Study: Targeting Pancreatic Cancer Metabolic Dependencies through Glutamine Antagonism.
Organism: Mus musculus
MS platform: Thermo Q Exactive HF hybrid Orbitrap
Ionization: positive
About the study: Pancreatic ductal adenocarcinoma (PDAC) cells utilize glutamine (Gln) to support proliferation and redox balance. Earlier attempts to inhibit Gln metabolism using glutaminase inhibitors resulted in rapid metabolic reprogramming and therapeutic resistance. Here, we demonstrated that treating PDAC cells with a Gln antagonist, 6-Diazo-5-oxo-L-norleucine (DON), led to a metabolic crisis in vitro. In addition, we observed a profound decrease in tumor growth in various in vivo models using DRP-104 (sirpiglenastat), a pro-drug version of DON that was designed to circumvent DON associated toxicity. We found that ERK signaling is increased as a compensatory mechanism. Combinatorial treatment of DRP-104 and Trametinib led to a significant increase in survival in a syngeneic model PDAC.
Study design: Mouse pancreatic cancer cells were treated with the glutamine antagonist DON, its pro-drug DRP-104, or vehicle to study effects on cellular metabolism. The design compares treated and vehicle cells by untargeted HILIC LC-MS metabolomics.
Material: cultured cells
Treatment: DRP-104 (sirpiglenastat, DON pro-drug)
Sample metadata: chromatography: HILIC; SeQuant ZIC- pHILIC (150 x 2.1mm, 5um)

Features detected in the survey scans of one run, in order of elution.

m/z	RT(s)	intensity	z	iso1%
121.858	266	1.0e5	-	-
77.989	266	8.6e4	-	-
125.107	266	8.0e4	-	-
124.086	266	7.7e4	-	-
121.861	266	7.5e4	-	-
132.081	266	7.4e4	-	-
487.225	266	6.1e4	-	-
121.833	266	6.0e4	-	-
121.783	266	5.7e4	-	-
79.034	266	4.9e4	-	-
121.842	266	3.9e4	-	-
77.938	266	3.8e4	-	-
77.957	266	3.8e4	-	-
93.728	266	3.7e4	-	-
93.726	266	3.6e4	-	-
487.398	268	1.7e5	-	-
122.758	268	1.3e5	3	36
77.961	268	1.3e5	-	-
123.353	268	1.2e5	-	-
121.893	268	1.1e5	-	-
122.734	268	1.0e5	-	-
105.045	268	8.9e4	-	-
77.949	268	6.9e4	-	-
121.883	268	6.5e4	-	-
487.581	268	5.7e4	-	-
78.029	268	4.0e4	-	-
77.972	269	1.8e5	-	-
78.034	269	1.1e5	-	-
121.805	269	1.0e5	-	-
649.630	269	9.3e4	-	-
78.000	269	7.5e4	-	-
77.989	269	7.3e4	-	-
93.724	269	5.3e4	-	-
335.129	269	5.2e4	-	-
791.559	269	4.9e4	-	-
216.621	269	4.1e4	-	-
310.309	269	3.7e4	-	-
216.674	269	3.3e4	-	-
77.984	271	1.5e5	-	-
123.070	271	1.4e5	-	-
78.006	271	1.2e5	-	-
788.667	271	9.5e4	-	-
762.624	271	4.9e4	-	-
826.664	271	4.8e4	-	-
780.587	271	4.7e4	-	-
706.591	271	4.4e4	-	-
242.284	271	3.9e4	-	-
147.055	271	3.6e4	-	-
151.061	271	3.4e4	-	-
77.972	272	2.1e5	-	-
168.096	272	1.3e5	-	-
170.060	272	5.2e4	-	-
139.098	272	5.0e4	-	-
487.217	272	4.5e4	-	-
87.217	272	3.6e4	-	-
121.827	273	2.6e5	-	-
121.872	273	1.8e5	-	-
77.983	273	1.5e5	-	-
298.346	273	5.7e4	-	-
78.000	273	5.2e4	-	-
821.621	273	4.0e4	-	-
132.102	273	3.6e4	-	-
721.555	273	3.3e4	-	-
400.243	274	1.2e5	-	-
487.402	274	1.1e5	-	-
88.076	274	9.8e4	-	-
123.353	274	8.4e4	-	-
120.066	274	7.9e4	-	-
123.107	274	7.7e4	-	-
121.856	274	5.9e4	-	-
121.826	276	1.9e5	-	-
230.100	276	5.1e4	-	-
383.330	276	4.2e4	-	-
206.100	276	3.9e4	-	-
121.872	277	1.5e5	-	-
97.040	277	1.2e5	-	-
77.974	277	9.4e4	-	-
121.830	277	8.7e4	-	-
77.974	277	8.2e4	-	-
170.092	277	7.2e4	-	-
121.853	277	6.4e4	-	-
77.997	277	6.2e4	-	-
734.601	277	5.1e4	-	-
160.095	277	4.0e4	-	-
77.963	277	3.8e4	-	-
121.828	278	1.7e5	-	-
121.850	278	1.6e5	-	-
77.996	278	1.2e5	-	-
77.984	278	1.1e5	-	-
121.851	278	9.7e4	-	-
121.894	278	5.8e4	-	-
77.973	279	1.3e5	-	-
282.119	279	5.0e4	-	-
170.064	279	3.2e4	-	-
130.065	281	2.0e5	-	-
193.133	281	9.4e4	-	-
417.356	281	3.4e4	-	-
121.834	281	3.3e4	-	-
77.984	282	9.4e4	-	-
213.093	282	7.6e4	-	-
187.086	282	4.4e4	-	-
256.263	282	4.0e4	-	-
302.305	282	4.0e4	-	-
249.184	282	3.7e4	-	-
205.097	283	2.6e5	-	-
77.995	283	1.3e5	-	-
749.620	283	9.4e4	-	-
69.045	283	4.4e4	-	-
161.092	283	3.7e4	-	-
675.541	283	3.5e4	-	-
214.252	284	8.8e4	-	-
169.076	284	3.5e4	-	-
648.626	286	1.6e5	-	-
77.994	286	1.1e5	-	-
170.117	286	4.4e4	-	-
310.258	286	3.5e4	-	-
784.618	287	4.6e4	-	-
216.062	287	4.4e4	-	-
395.398	287	3.7e4	-	-
121.860	287	3.5e4	-	-
77.973	288	9.9e4	-	-
126.066	288	3.7e4	-	-
177.041	288	3.4e4	-	-
336.179	288	3.2e4	-	-
148.042	290	1.9e5	-	-
172.096	290	5.1e4	-	-
246.169	290	4.4e4	-	-
748.578	290	4.1e4	-	-
352.320	290	3.4e4	-	-
212.206	290	3.3e4	-	-
213.094	291	1.7e5	-	-
152.050	291	1.4e5	-	-
227.175	291	4.2e4	-	-
251.096	291	3.7e4	-	-
121.826	292	1.2e5	-	-
130.086	292	1.2e5	-	-
121.870	292	1.1e5	-	-
77.994	292	1.1e5	-	-
121.849	294	1.4e5	-	-
77.971	294	9.9e4	-	-
77.983	294	7.4e4	-	-
84.045	294	4.1e4	-	-
366.209	294	3.6e4	-	-
212.151	295	1.1e5	-	-
302.917	295	9.8e4	-	-
121.872	295	9.7e4	-	-
284.330	295	7.5e4	-	-
148.097	295	6.7e4	-	-
228.122	295	4.5e4	-	-
304.914	295	3.8e4	-	-
142.122	295	3.5e4	-	-
143.154	297	6.0e4	-	-
278.247	297	3.2e4	-	-
694.563	298	3.8e4	-	-
213.094	299	1.9e5	-	-
121.870	299	1.0e5	-	-
315.300	299	3.2e4	-	-
77.995	300	7.9e4	-	-
78.006	300	4.8e4	-	-
121.859	300	3.6e4	-	-
235.912	302	2.4e5	-	-
204.087	302	4.7e4	-	-
828.681	302	4.0e4	-	-
326.206	302	4.0e4	-	-
187.107	302	3.2e4	-	-
214.180	303	4.2e4	-	-
77.995	304	9.4e4	-	-
78.007	304	4.2e4	-	-
825.653	304	3.6e4	-	-
87.056	304	3.5e4	-	-
310.041	304	3.2e4	-	-
121.826	306	1.0e5	-	-
77.972	306	9.1e4	-	-
237.911	306	5.0e4	-	-
214.101	306	4.3e4	-	-
242.222	307	1.3e5	-	-
748.579	307	6.0e4	-	-
217.107	307	4.2e4	-	-
357.346	308	5.2e4	-	-
256.299	308	4.6e4	-	-
121.805	308	3.9e4	-	-
253.190	308	3.3e4	-	-
212.039	310	1.2e5	-	-
121.040	312	1.2e5	-	-
121.851	312	9.8e4	-	-
77.973	312	7.3e4	-	-
121.828	312	6.2e4	-	-
487.410	312	5.8e4	-	-
134.060	313	1.3e5	-	-
146.027	313	3.9e4	-	-
224.953	313	3.6e4	-	-
106.086	313	3.2e4	-	-
121.871	314	1.1e5	-	-
139.050	314	9.8e4	-	-
77.995	315	1.0e5	-	-
212.206	315	4.4e4	-	-
124.076	315	4.1e4	-	-
822.655	315	3.5e4	-	-
121.849	317	1.2e5	-	-
77.972	317	9.3e4	-	-
